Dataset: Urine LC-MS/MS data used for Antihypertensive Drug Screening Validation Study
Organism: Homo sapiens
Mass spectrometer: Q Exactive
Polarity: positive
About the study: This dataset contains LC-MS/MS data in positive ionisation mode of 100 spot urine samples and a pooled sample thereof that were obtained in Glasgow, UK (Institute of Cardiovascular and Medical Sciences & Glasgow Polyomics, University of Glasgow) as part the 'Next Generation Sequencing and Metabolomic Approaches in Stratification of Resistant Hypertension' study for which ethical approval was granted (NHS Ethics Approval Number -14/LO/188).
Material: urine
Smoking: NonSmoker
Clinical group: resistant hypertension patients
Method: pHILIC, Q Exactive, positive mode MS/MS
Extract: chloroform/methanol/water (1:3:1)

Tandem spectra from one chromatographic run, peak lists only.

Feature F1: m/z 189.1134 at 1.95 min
'55.9508' '0.03'; '62.9819' '0.08'; '64.9274' '0.08'; '66.0341' '0.48'; '90.8626' '0.04'; '107.0605' '1.00'; '123.9636' '0.05'; '148.0872' '0.47'; '150.0549' '0.04'; '189.1128' '0.79'

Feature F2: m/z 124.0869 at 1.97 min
'83.0607' '0.12'; '91.0832' '0.02'; '124.0867' '1.00'

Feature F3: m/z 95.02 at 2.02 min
'53.9978' '1.00'; '54.0343' '0.83'; '68.0497' '0.03'

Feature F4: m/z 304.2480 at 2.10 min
'53.0024' '0.05'; '55.0544' '0.10'; '69.0701' '0.73'; '111.1165' '1.00'; '199.1689' '0.14'

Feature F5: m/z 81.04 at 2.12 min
'53.9978' '0.40'; '54.0343' '1.00'

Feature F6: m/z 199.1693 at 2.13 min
'53.0024' '0.15'; '55.0544' '0.17'; '69.0700' '1.00'; '111.1163' '0.68'; '158.1549' '0.11'

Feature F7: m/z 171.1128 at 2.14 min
'55.0543' '0.07'; '57.0574' '0.10'; '72.0446' '0.18'; '84.0810' '0.10'; '89.0708' '0.13'; '108.0805' '0.08'; '112.0758' '0.04'; '125.1078' '1.00'; '171.1135' '0.84'

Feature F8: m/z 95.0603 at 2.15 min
'53.9977' '1.00'; '54.0343' '0.85'; '68.0496' '0.03'; '95.0600' '0.29'

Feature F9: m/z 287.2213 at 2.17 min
'53.0026' '0.05'; '55.0546' '0.18'; '69.0699' '0.84'; '83.0858' '0.04'; '111.1172' '1.00'; '174.8815' '0.04'; '187.0893' '0.04'

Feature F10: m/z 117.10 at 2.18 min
'72.0445' '0.62'; '74.0964' '1.00'; '100.0753' '0.57'; '100.1115' '0.06'; '117.1026' '0.15'

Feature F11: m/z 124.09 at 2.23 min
'63.9816' '0.02'; '83.0599' '0.14'; '96.0442' '0.02'; '106.0650' '0.04'; '124.0867' '1.00'

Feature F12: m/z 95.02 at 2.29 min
'53.9978' '1.00'; '54.0343' '0.70'; '67.0288' '0.04'; '68.0496' '0.04'

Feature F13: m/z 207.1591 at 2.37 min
'55.0547' '0.17'; '57.0701' '0.34'; '66.0340' '0.06'; '83.0606' '0.23'; '89.0595' '1.00'; '101.0965' '0.20'; '107.0604' '0.04'; '107.0699' '0.05'; '124.0865' '0.33'; '133.0864' '0.26'; '148.0870' '0.18'; '151.0960' '0.11'; '165.1125' '0.40'; '166.0975' '0.06'

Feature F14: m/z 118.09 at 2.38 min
'58.0654' '1.00'; '59.0730' '0.56'; '75.9684' '0.13'; '86.0301' '0.13'

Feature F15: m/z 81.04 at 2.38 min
'53.9978' '0.34'; '54.0343' '1.00'

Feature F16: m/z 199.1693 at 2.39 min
'53.0027' '0.10'; '55.0548' '0.17'; '69.0700' '1.00'; '111.1164' '0.69'; '158.1549' '0.09'

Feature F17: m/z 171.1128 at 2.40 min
'55.0543' '0.06'; '57.0573' '0.09'; '72.0446' '0.18'; '84.0802' '0.09'; '89.0710' '0.11'; '108.0804' '0.09'; '125.1078' '1.00'; '171.1135' '0.75'

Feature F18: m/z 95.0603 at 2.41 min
'53.9978' '1.00'; '54.0343' '0.72'; '95.0601' '0.30'

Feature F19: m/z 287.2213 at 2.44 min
'53.3580' '0.04'; '55.0546' '0.12'; '56.4857' '0.04'; '69.0700' '0.66'; '85.3186' '0.05'; '105.4615' '0.05'; '108.3698' '0.05'; '111.1173' '1.00'; '132.1919' '0.05'; '189.2955' '0.06'

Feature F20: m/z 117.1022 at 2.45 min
'72.0446' '0.61'; '74.0964' '1.00'; '100.0753' '0.59'; '117.1027' '0.27'

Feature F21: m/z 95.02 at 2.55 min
'53.9978' '1.00'; '54.0343' '0.74'

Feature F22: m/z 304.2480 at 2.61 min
'53.0024' '0.04'; '55.0544' '0.10'; '69.0700' '0.69'; '83.0851' '0.03'; '91.0543' '0.04'; '111.1164' '1.00'; '199.1682' '0.12'

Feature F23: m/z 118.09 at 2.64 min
'58.0654' '1.00'; '59.0730' '0.50'; '70.9748' '0.12'

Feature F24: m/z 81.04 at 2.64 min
'53.9978' '0.42'; '54.0343' '1.00'

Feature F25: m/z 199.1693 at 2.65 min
'53.0023' '0.08'; '55.0547' '0.19'; '69.0699' '1.00'; '83.0851' '0.03'; '111.1163' '0.68'; '158.1530' '0.08'

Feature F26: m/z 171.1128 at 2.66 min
'55.0542' '0.08'; '57.0573' '0.09'; '72.0446' '0.26'; '84.0809' '0.08'; '89.0709' '0.12'; '108.0804' '0.08'; '112.0757' '0.03'; '125.1077' '1.00'; '171.1134' '0.82'

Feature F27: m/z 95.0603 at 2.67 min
'53.9977' '1.00'; '54.0343' '0.77'; '67.0294' '0.03'; '95.0600' '0.23'

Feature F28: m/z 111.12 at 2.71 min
'53.0026' '0.10'; '55.0546' '0.34'; '69.0699' '1.00'; '83.0606' '0.22'

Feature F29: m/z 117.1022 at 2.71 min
'59.0493' '0.07'; '69.8817' '0.06'; '72.0444' '0.72'; '74.0965' '1.00'; '100.0753' '0.73'; '117.1026' '0.28'

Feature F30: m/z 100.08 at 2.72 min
'55.0546' '0.80'; '58.0290' '0.27'; '82.0652' '0.19'; '83.0857' '1.00'

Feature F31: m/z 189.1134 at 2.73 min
'62.9819' '0.21'; '64.9273' '0.06'; '66.0340' '0.47'; '107.0603' '1.00'; '123.9648' '0.04'; '138.9227' '0.03'; '148.0863' '0.44'; '189.1124' '0.79'

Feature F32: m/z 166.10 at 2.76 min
'83.0605' '0.18'; '124.0876' '1.00'; '125.0705' '0.04'; '166.0965' '0.15'

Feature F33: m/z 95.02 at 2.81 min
'53.9978' '1.00'; '54.0343' '0.90'; '67.0294' '0.03'; '68.0496' '0.03'

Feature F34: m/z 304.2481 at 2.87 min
'53.0027' '0.06'; '55.0548' '0.12'; '69.0700' '0.74'; '91.0543' '0.03'; '111.1164' '1.00'; '199.1685' '0.14'

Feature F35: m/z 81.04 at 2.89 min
'53.9978' '0.36'; '54.0342' '1.00'

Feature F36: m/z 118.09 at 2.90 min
'58.0656' '0.40'; '59.0730' '0.21'; '107.8867' '0.05'; '110.0400' '0.05'; '118.0860' '1.00'

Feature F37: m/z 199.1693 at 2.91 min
'53.0026' '0.06'; '55.0543' '0.14'; '69.0700' '1.00'; '83.0858' '0.04'; '111.1164' '0.70'; '158.1550' '0.11'

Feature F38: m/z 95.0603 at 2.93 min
'53.9977' '1.00'; '54.0343' '0.86'; '95.0600' '0.18'

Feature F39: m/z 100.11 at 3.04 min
'55.0548' '1.00'; '69.0335' '0.15'; '83.0858' '0.94'; '100.1125' '0.26'

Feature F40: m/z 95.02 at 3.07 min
'53.9977' '1.00'; '54.0342' '0.69'

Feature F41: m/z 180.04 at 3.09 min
'56.9652' '1.00'; '97.9911' '0.12'; '105.0335' '0.17'; '116.0023' '0.14'; '152.0623' '0.04'

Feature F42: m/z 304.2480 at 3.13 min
'53.0024' '0.05'; '55.0544' '0.09'; '69.0700' '0.67'; '111.1164' '1.00'; '199.1680' '0.12'

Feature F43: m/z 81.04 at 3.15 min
'53.9977' '0.39'; '54.0342' '1.00'

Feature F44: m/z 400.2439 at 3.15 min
'82.0652' '0.07'; '97.0884' '0.10'; '109.0418' '0.05'; '110.0608' '0.07'; '112.9428' '0.06'; '124.1129' '0.08'; '151.8367' '0.07'; '165.1392' '0.39'; '193.1342' '1.00'; '300.0888' '0.07'; '313.1785' '0.22'; '365.2104' '0.26'

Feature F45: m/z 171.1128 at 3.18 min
'55.0546' '0.07'; '57.0573' '0.11'; '72.0446' '0.17'; '83.0851' '0.04'; '84.0809' '0.08'; '89.0707' '0.11'; '108.0804' '0.09'; '125.1075' '1.00'; '171.1133' '0.80'

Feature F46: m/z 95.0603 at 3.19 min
'53.9977' '1.00'; '54.0342' '0.74'; '95.0600' '0.18'

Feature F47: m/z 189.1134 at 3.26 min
'62.9819' '0.14'; '64.9273' '0.08'; '66.0340' '0.38'; '96.0978' '0.03'; '107.0603' '1.00'; '123.9648' '0.04'; '130.0234' '0.03'; '148.0865' '0.33'; '189.1127' '0.73'

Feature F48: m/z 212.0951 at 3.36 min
'53.0023' '0.02'; '58.0652' '0.14'; '59.0494' '0.02'; '70.0649' '0.02'; '72.0806' '0.12'; '88.0756' '0.04'; '90.0915' '0.09'; '123.0110' '0.12'; '141.0211' '0.01'; '168.0684' '0.04'; '171.1136' '0.02'; '212.0960' '1.00'

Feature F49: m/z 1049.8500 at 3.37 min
'89.0055' '0.37'; '91.0018' '0.12'; '105.0009' '0.04'; '115.0216' '0.14'; '117.0174' '0.06'; '143.0164' '1.00'; '144.0196' '0.21'; '145.0112' '0.37'; '146.0152' '0.05'; '161.0273' '0.11'; '163.0222' '0.05'; '329.2137' '0.17'; '330.2184' '0.10'; '331.2157' '0.10'

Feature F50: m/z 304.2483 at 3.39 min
'53.0023' '0.04'; '55.0548' '0.09'; '69.0701' '0.61'; '111.1165' '1.00'; '199.1689' '0.12'

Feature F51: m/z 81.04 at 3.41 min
'53.9977' '0.36'; '54.0343' '1.00'

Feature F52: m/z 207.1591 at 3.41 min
'55.0547' '0.07'; '57.0701' '0.36'; '73.0650' '0.04'; '83.0607' '0.14'; '83.0851' '0.06'; '89.0595' '1.00'; '101.0964' '0.18'; '107.0604' '0.05'; '124.0868' '0.24'; '133.0859' '0.14'; '148.0869' '0.06'; '151.0959' '0.12'; '165.1126' '0.31'; '166.0995' '0.06'

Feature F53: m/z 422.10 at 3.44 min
'126.0460' '0.12'; '139.0547' '0.17'; '152.0624' '0.08'; '166.0647' '0.10'; '167.0740' '0.20'; '168.0576' '0.06'; '175.0309' '0.10'; '230.0372' '0.58'; '258.0308' '0.98'; '286.0278' '1.00'; '318.0550' '0.51'; '346.0823' '0.10'; '376.0568' '0.17'; '422.1021' '0.18'

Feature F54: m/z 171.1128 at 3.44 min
'55.0547' '0.13'; '57.0573' '0.06'; '72.0445' '0.32'; '83.0858' '0.05'; '84.0809' '0.13'; '89.0707' '0.19'; '108.0804' '0.11'; '125.1075' '1.00'; '154.0849' '0.06'; '162.9392' '0.03'; '171.1132' '0.83'

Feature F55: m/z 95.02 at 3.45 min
'53.9977' '1.00'; '54.0342' '0.80'

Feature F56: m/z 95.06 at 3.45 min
'53.9978' '1.00'; '54.0343' '0.73'; '67.0294' '0.03'; '95.0600' '0.15'

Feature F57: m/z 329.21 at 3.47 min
'55.0183' '1.00'; '61.0108' '0.03'; '64.9274' '0.06'; '73.0282' '0.04'; '89.0053' '0.34'; '98.9838' '0.71'; '115.0214' '0.17'; '134.9636' '0.04'; '143.0165' '0.30'; '185.2343' '0.04'; '191.8783' '0.20'; '220.9945' '0.04'; '282.8117' '0.17'

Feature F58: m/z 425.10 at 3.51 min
'139.0548' '0.12'; '140.0586' '0.11'; '167.0726' '0.20'; '168.0765' '0.20'; '232.0316' '0.30'; '233.0378' '0.43'; '260.0275' '0.41'; '261.0327' '0.97'; '288.0235' '0.39'; '289.0284' '1.00'; '320.0496' '0.10'; '321.0505' '0.56'; '379.0569' '0.19'; '425.1035' '0.23'

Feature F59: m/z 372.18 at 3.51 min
'65.0386' '0.08'; '83.0490' '0.23'; '91.0542' '0.44'; '105.0702' '0.09'; '119.0495' '1.00'; '219.1022' '0.30'; '292.1914' '0.04'

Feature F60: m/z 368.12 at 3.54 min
'115.0540' '0.54'; '122.0357' '0.06'; '131.0490' '0.06'; '132.0579' '0.10'; '137.0594' '0.29'; '143.0488' '0.14'; '160.0526' '0.10'; '161.0598' '0.11'; '171.0456' '0.09'; '188.0468' '0.04'; '203.0716' '0.57'; '219.0628' '0.06'; '288.1594' '1.00'; '327.3459' '0.06'

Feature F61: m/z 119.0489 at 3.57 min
'65.0388' '0.33'; '90.9687' '0.04'; '91.0544' '1.00'; '119.0497' '0.53'

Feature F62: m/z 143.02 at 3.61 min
'55.0543' '0.05'; '59.0605' '0.07'; '101.0714' '0.20'; '128.0616' '1.00'

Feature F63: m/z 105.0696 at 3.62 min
'53.0389' '0.08'; '58.9204' '0.03'; '79.0545' '0.32'; '103.0546' '0.18'; '105.0702' '1.00'

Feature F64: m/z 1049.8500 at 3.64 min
'73.0288' '0.03'; '89.0054' '0.31'; '91.0015' '0.18'; '115.0210' '0.14'; '143.0161' '1.00'; '144.0193' '0.18'; '145.0125' '0.35'; '329.2143' '0.19'; '330.2184' '0.13'; '331.2109' '0.09'; '739.8729' '0.03'

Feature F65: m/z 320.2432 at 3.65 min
'53.0026' '0.06'; '55.0547' '0.17'; '59.0493' '0.06'; '67.0544' '0.04'; '69.0700' '0.92'; '83.0851' '0.04'; '91.0543' '0.04'; '111.1164' '1.00'; '125.0599' '0.03'; '129.1280' '0.18'; '199.1687' '0.19'

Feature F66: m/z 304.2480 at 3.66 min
'53.0024' '0.06'; '55.0547' '0.10'; '69.0700' '0.76'; '83.0851' '0.03'; '111.1164' '1.00'; '199.1684' '0.14'

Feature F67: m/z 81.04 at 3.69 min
'53.9978' '0.43'; '54.0343' '1.00'

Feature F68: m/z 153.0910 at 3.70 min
'55.0546' '0.06'; '83.0492' '0.04'; '91.0543' '0.07'; '91.1153' '0.04'; '93.0700' '0.23'; '95.0495' '0.07'; '111.0806' '1.00'; '127.9339' '0.04'; '153.0901' '0.16'

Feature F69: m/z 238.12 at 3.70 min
'64.9274' '0.50'; '65.0386' '0.03'; '91.0543' '0.09'; '92.0573' '0.10'; '119.0497' '0.19'; '120.0525' '0.34'; '173.8671' '0.06'; '191.8781' '1.00'; '214.8944' '0.59'

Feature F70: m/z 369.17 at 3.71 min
'53.0389' '0.08'; '65.0386' '0.04'; '69.0334' '0.04'; '79.0545' '0.11'; '91.0543' '0.25'; '93.0700' '0.09'; '95.0495' '0.11'; '103.0545' '0.08'; '105.0702' '1.00'; '119.0496' '0.43'; '121.0646' '0.07'

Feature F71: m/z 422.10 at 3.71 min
'126.0458' '0.12'; '139.0547' '0.18'; '152.0621' '0.07'; '166.0645' '0.09'; '167.0739' '0.21'; '173.0162' '0.07'; '175.0306' '0.08'; '230.0371' '0.56'; '258.0306' '0.96'; '286.0277' '1.00'; '318.0548' '0.51'; '346.0832' '0.08'; '376.0569' '0.16'; '422.1018' '0.17'

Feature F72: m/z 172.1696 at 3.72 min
'53.0023' '0.02'; '57.0702' '0.08'; '60.0445' '0.17'; '62.9290' '0.03'; '74.0964' '0.02'; '89.9398' '0.01'; '107.9507' '0.03'; '116.1069' '0.18'; '121.9655' '0.01'; '126.1105' '0.01'; '130.1588' '0.17'; '130.9666' '0.01'; '172.1694' '1.00'

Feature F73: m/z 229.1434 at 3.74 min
'55.0545' '0.18'; '67.0544' '0.04'; '83.0493' '1.00'; '85.0643' '0.04'; '95.0858' '0.06'; '103.0387' '0.03'; '113.0237' '0.05'; '113.0601' '0.07'; '141.0907' '0.13'; '151.0746' '0.07'

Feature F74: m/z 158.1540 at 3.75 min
'53.0023' '0.03'; '57.0701' '0.18'; '72.0439' '0.02'; '86.9003' '0.02'; '102.0910' '0.41'; '117.1027' '0.02'; '158.1550' '1.00'

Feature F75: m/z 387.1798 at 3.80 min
'53.0390' '0.08'; '69.0336' '0.06'; '79.0545' '0.11'; '91.0543' '0.11'; '93.0700' '0.10'; '103.0546' '0.07'; '105.0702' '1.00'; '119.0497' '0.12'; '121.0647' '0.11'

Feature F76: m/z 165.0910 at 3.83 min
'66.0340' '0.24'; '67.0544' '0.16'; '79.0544' '0.12'; '83.0607' '0.13'; '91.0543' '0.94'; '95.0855' '0.14'; '105.0702' '0.72'; '107.0604' '0.81'; '119.0855' '0.62'; '123.0805' '0.93'; '124.0867' '0.39'; '147.0799' '1.00'; '148.0864' '0.61'; '165.0904' '0.77'

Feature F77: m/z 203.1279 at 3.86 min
'53.0026' '0.04'; '57.0700' '0.05'; '59.0493' '0.19'; '83.0491' '0.04'; '87.0441' '0.17'; '91.0543' '0.04'; '101.0598' '0.59'; '105.0702' '0.04'; '111.0442' '1.00'; '129.0543' '0.04'; '157.1953' '0.03'; '185.1172' '0.05'

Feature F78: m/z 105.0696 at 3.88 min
'53.0389' '0.17'; '79.0544' '0.24'; '103.0542' '0.21'; '105.0701' '1.00'

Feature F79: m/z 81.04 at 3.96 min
'53.9977' '0.36'; '54.0342' '1.00'

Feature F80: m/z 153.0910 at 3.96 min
'53.0393' '0.03'; '55.0547' '0.07'; '83.0492' '0.04'; '91.0543' '0.15'; '93.0700' '0.28'; '95.0495' '0.11'; '107.0856' '0.04'; '110.0597' '0.11'; '111.0807' '1.00'; '153.0901' '0.15'

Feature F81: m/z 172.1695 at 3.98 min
'53.0027' '0.01'; '57.0702' '0.09'; '60.0445' '0.21'; '74.0964' '0.01'; '87.8703' '0.01'; '101.9073' '0.01'; '116.1068' '0.20'; '119.8920' '0.01'; '130.1586' '0.13'; '172.1693' '1.00'

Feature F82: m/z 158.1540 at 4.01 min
'53.0023' '0.01'; '57.0702' '0.14'; '91.8606' '0.01'; '102.0910' '0.35'; '158.1548' '1.00'

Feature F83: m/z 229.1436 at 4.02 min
'55.0548' '0.45'; '67.0544' '0.24'; '79.0537' '0.17'; '83.0492' '1.00'; '83.0858' '0.19'; '91.0542' '0.43'; '95.0855' '0.17'; '111.0805' '0.44'; '113.0601' '0.22'; '133.1004' '0.17'; '141.0909' '0.18'; '151.1117' '0.17'; '193.1222' '0.21'; '229.1433' '0.18'

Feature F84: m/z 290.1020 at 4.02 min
'91.0543' '0.04'; '115.0541' '1.00'; '143.0488' '0.22'; '159.0452' '0.05'; '171.0432' '0.09'; '201.0556' '0.90'

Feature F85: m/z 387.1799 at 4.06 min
'53.0390' '0.07'; '65.0386' '0.03'; '69.0335' '0.05'; '79.0545' '0.11'; '91.0543' '0.14'; '93.0700' '0.09'; '103.0543' '0.07'; '105.0701' '1.00'; '119.0496' '0.18'; '121.0646' '0.11'

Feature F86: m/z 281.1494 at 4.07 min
'67.0544' '0.07'; '80.0497' '0.07'; '82.0652' '0.08'; '84.0809' '0.29'; '91.0541' '0.10'; '133.0887' '0.06'; '134.0961' '1.00'; '148.1122' '0.52'; '175.1230' '0.10'; '176.1071' '0.27'; '197.1290' '0.06'; '211.1440' '0.05'; '239.1372' '0.25'; '253.1549' '0.32'

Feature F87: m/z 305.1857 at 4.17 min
'106.0650' '0.07'; '107.0732' '0.04'; '120.0814' '0.38'; '121.0887' '0.27'; '162.0922' '0.05'; '180.1020' '1.00'

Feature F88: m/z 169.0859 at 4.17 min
'69.0335' '0.33'; '79.0538' '0.10'; '81.0698' '0.23'; '85.0643' '0.11'; '99.0437' '0.05'; '99.0802' '0.14'; '100.0754' '0.04'; '107.0856' '0.04'; '109.0646' '0.51'; '111.0443' '1.00'; '123.0806' '0.39'; '127.0750' '0.70'; '151.0750' '0.17'; '169.0851' '0.75'

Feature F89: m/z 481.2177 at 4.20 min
'106.0651' '0.05'; '107.0729' '0.03'; '120.0803' '0.33'; '121.0888' '0.24'; '162.0924' '0.06'; '180.1020' '1.00'; '356.1354' '0.19'

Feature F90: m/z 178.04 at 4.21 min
'55.0544' '0.27'; '71.9901' '1.00'; '114.0369' '0.88'; '119.0523' '0.12'

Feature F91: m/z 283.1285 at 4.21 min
'57.0336' '0.04'; '67.0544' '0.06'; '79.0546' '0.07'; '83.0599' '0.06'; '84.0444' '0.48'; '91.0544' '0.08'; '94.0418' '0.07'; '109.0645' '1.00'; '120.0813' '0.21'; '129.0653' '0.08'; '130.0501' '0.40'; '137.0593' '0.36'; '147.0764' '0.06'; '154.0868' '0.12'
